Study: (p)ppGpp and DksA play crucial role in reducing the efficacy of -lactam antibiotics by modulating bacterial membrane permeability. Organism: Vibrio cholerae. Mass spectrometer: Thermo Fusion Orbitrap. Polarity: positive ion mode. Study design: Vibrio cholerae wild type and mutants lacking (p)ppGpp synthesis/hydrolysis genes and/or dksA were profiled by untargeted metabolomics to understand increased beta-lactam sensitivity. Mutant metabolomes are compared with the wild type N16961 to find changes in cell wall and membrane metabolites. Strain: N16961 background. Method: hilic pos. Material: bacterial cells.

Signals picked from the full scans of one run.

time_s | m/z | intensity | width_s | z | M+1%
152 | 430.8979 | 4.0e4 | 21 | - | -
152 | 470.5792 | 2.9e4 | 30 | - | -
152 | 272.1857 | 2.3e4 | 16 | - | -
152 | 324.8641 | 2.1e4 | 16 | - | -
152 | 137.0609 | 1.9e4 | 14 | - | -
152 | 110.0350 | 1.9e4 | 16 | - | -
152 | 439.9954 | 1.7e4 | 23 | - | -
152 | 137.0294 | 1.5e4 | 12 | - | -
152 | 384.8200 | 1.4e4 | 14 | - | -
152 | 452.6080 | 1.3e4 | 30 | - | -
152 | 414.2153 | 1.3e4 | 16 | - | -
152 | 608.7679 | 1.2e4 | 10 | - | -
152 | 109.0761 | 1.1e4 | 28 | - | -
152 | 606.7706 | 9.5e3 | 7 | - | -
152 | 252.1806 | 9.4e3 | 334 | - | -
152 | 259.1289 | 8.5e3 | 12 | - | -
152 | 445.1202 | 8.3e3 | 38 | - | -
152 | 141.1638 | 8.1e3 | 39 | - | -
152 | 123.0918 | 6.8e3 | 23 | - | -
152 | 499.3379 | 6.8e3 | 9 | - | -
152 | 792.7289 | 6.1e3 | 10 | - | -
152 | 269.2112 | 6.0e3 | 42 | - | -
152 | 689.4949 | 5.4e3 | 16 | - | -
154 | 458.9054 | 3.1e4 | 16 | - | -
154 | 460.9027 | 3.1e4 | 12 | - | -
154 | 442.9315 | 2.9e4 | 14 | - | -
154 | 396.7994 | 2.7e4 | 16 | - | -
154 | 119.0353 | 2.5e4 | 19 | - | -
154 | 380.8255 | 2.5e4 | 18 | - | -
154 | 342.2388 | 2.1e4 | 23 | - | -
154 | 342.9886 | 1.9e4 | 18 | - | -
154 | 640.8692 | 1.8e4 | 14 | - | -
154 | 676.9647 | 1.6e4 | 16 | - | -
154 | 488.5506 | 1.5e4 | 32 | - | -
154 | 274.0813 | 1.2e4 | 14 | - | -
154 | 582.7576 | 1.2e4 | 16 | - | -
154 | 644.8637 | 9.3e3 | 12 | - | -
154 | 359.9835 | 9.1e3 | 26 | - | -
154 | 181.0832 | 8.9e3 | 14 | - | -
154 | 199.0012 | 8.9e3 | 35 | - | -
154 | 660.9908 | 8.6e3 | 9 | - | -
154 | 312.0375 | 8.4e3 | 12 | - | -
154 | 654.6926 | 7.4e3 | 18 | - | -
154 | 649.9664 | 6.9e3 | 9 | - | -
154 | 131.0816 | 6.8e3 | 51 | - | -
154 | 154.0724 | 6.4e3 | 10 | - | -
154 | 410.8995 | 6.0e3 | 14 | - | -
154 | 544.6648 | 5.9e3 | 10 | - | -
154 | 174.8664 | 5.4e3 | 10 | - | -
156 | 295.0663 | 6.5e4 | 18 | - | -
156 | 453.1675 | 4.8e4 | 35 | 1 | 30
156 | 306.8688 | 3.0e4 | 7 | - | -
156 | 365.0688 | 3.0e4 | 25 | - | -
156 | 137.0265 | 2.9e4 | 12 | - | -
156 | 434.3127 | 2.1e4 | 16 | - | -
156 | 137.0310 | 1.8e4 | 12 | - | -
156 | 592.7938 | 1.7e4 | 12 | - | -
156 | 422.3492 | 1.6e4 | 7 | - | -
156 | 590.7964 | 1.1e4 | 12 | - | -
156 | 436.2543 | 9.6e3 | 165 | - | -
156 | 631.9953 | 8.6e3 | 9 | - | -
156 | 364.8515 | 8.3e3 | 10 | - | -
156 | 564.7864 | 8.3e3 | 19 | - | -
156 | 462.9001 | 7.8e3 | 12 | - | -
156 | 647.9691 | 7.7e3 | 12 | - | -
156 | 626.8922 | 7.6e3 | 12 | - | -
156 | 366.8487 | 6.8e3 | 12 | - | -
156 | 323.2987 | 6.6e3 | 35 | - | -
156 | 562.7892 | 6.5e3 | 10 | - | -
156 | 100.0758 | 6.4e3 | 82 | - | -
156 | 774.7579 | 5.5e3 | 12 | - | -
156 | 365.0626 | 5.4e3 | 18 | - | -
158 | 175.9988 | 7.3e4 | 18 | - | -
158 | 432.8952 | 3.1e4 | 21 | - | -
158 | 382.8227 | 2.7e4 | 18 | - | -
158 | 234.9172 | 2.6e4 | 26 | - | -
158 | 444.9287 | 2.1e4 | 14 | - | -
158 | 642.8663 | 2.1e4 | 14 | - | -
158 | 137.0663 | 1.8e4 | 11 | - | -
158 | 258.1701 | 1.7e4 | 28 | - | -
158 | 320.9886 | 1.5e4 | 16 | - | -
158 | 580.7605 | 1.5e4 | 19 | - | -
158 | 506.8277 | 1.4e4 | 19 | - | -
158 | 578.7633 | 1.2e4 | 19 | - | -
158 | 114.0663 | 1.2e4 | 19 | - | -
158 | 504.8306 | 1.1e4 | 18 | - | -
158 | 188.0917 | 1.1e4 | 10 | - | -
158 | 514.9859 | 1.0e4 | 14 | - | -
158 | 528.6908 | 9.8e3 | 16 | - | -
158 | 656.6901 | 9.3e3 | 19 | - | -
158 | 514.7139 | 7.4e3 | 14 | - | -
158 | 571.8866 | 6.7e3 | 21 | - | -
158 | 446.9262 | 6.2e3 | 7 | - | -
158 | 181.0097 | 6.1e3 | 9 | - | -
158 | 153.1274 | 5.4e3 | 16 | - | -
159 | 140.0019 | 5.3e4 | 46 | - | -
159 | 181.0285 | 5.0e4 | 46 | - | -
159 | 340.9914 | 4.0e4 | 19 | - | -
159 | 398.7968 | 3.1e4 | 18 | - | -
159 | 322.8669 | 2.5e4 | 16 | - | -
